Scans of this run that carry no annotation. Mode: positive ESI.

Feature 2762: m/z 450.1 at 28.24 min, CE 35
329.2(6)|330.1(19)|353.1(3)|354.1(22)|383.2(4)|384.1(45)|396.1(15)|414.1(21)
432.1(100)

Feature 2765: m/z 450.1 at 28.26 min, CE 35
329.1(5)|330.1(20)|353.3(3)|354.1(22)|384.0(52)|396.1(16)|414.1(20)|432.1(100)

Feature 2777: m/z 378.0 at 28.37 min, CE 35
310.0(100)

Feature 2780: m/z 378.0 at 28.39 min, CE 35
310.0(100)

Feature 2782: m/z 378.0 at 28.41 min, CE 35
310.0(100)

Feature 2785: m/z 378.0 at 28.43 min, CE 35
309.9(100)

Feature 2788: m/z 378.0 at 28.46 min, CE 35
310.0(100)

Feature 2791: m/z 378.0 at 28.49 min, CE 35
309.9(100)

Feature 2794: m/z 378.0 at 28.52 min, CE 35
310.0(100)

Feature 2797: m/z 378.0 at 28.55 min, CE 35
310.0(100)

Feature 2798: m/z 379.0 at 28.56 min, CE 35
310.0(31)|311.0(100)

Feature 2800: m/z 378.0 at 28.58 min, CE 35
310.0(100)

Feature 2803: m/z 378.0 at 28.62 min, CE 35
310.0(100)

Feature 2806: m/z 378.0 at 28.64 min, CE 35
310.0(100)

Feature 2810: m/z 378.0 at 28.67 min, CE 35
310.0(100)

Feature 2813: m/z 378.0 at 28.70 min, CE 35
310.0(100)

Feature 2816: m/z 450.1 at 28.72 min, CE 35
312.1(2)|329.2(4)|330.1(12)|354.1(7)|384.1(20)|396.1(6)|414.1(29)|432.1(100)

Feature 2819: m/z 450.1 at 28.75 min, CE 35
312.1(2)|329.1(4)|330.1(12)|354.1(6)|384.1(20)|396.2(6)|414.1(31)|432.1(100)

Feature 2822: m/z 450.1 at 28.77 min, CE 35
312.2(2)|329.2(3)|330.1(12)|354.1(6)|384.2(19)|396.1(6)|414.1(29)|432.1(100)

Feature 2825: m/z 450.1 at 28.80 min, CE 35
312.1(2)|329.1(3)|330.2(13)|354.2(7)|384.1(19)|396.2(5)|414.1(27)|432.1(100)

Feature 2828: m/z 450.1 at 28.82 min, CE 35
312.2(2)|329.1(3)|330.1(13)|354.2(6)|384.0(22)|396.1(6)|414.1(28)|432.1(100)

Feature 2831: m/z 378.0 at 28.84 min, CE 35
310.0(100)

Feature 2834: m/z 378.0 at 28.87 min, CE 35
309.9(100)

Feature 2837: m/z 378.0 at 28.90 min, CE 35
310.0(100)

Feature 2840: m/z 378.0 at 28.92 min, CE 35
310.0(100)

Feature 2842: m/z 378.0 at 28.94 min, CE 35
309.9(100)

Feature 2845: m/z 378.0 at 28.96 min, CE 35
310.0(100)

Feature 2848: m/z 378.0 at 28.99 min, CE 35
309.9(100)

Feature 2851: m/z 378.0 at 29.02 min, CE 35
310.0(100)

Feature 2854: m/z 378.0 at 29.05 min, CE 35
310.0(100)

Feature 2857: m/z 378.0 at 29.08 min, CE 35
310.0(100)

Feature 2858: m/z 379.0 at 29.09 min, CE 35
310.0(32)|311.0(100)

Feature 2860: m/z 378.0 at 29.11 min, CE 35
310.0(100)

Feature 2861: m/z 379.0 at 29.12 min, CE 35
310.0(31)|311.0(100)

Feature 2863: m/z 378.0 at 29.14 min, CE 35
310.0(100)

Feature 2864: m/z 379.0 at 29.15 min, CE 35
310.0(31)|311.0(100)

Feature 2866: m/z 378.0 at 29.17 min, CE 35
310.0(100)

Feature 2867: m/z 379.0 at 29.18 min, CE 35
310.0(29)|311.0(100)

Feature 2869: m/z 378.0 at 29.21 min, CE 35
310.0(100)

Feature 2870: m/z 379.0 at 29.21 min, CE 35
310.0(31)|311.0(100)

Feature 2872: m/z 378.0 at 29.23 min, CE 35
310.0(100)

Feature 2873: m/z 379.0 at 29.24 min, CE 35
310.0(30)|311.0(100)

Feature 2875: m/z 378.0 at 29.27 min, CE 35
310.0(100)

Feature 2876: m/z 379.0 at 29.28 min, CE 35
310.0(30)|311.0(100)

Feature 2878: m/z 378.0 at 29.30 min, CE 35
310.0(100)

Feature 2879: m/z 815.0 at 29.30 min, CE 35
242.2(6)|244.2(5)|260.0(2)|344.0(8)|346.0(19)|348.0(9)|438.0(28)|439.2(12)
440.0(100)|440.9(12)|441.9(50)|455.7(5)|456.7(2)|457.5(15)|459.0(5)|459.8(3)
532.1(3)|533.9(19)|535.9(8)|617.1(2)|619.1(8)|621.1(4)|722.9(4)|742.6(4)
743.4(2)

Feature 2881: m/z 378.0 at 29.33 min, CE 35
310.0(100)

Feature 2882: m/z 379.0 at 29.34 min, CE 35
310.0(30)|311.0(100)

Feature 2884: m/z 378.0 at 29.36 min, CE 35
310.0(100)

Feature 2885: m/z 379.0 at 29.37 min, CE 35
310.0(30)|311.1(100)

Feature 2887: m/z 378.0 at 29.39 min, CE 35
310.0(100)

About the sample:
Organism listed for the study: Jatropha curcas
MS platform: LTQ-FT (Thermo Fisher Scientific)
Run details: tissue: leaf; isolate: KDRI2022_MSR1_SSP003; organism: Jatropha curcas
Data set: Jatropha curcas leaf metabolite analysis
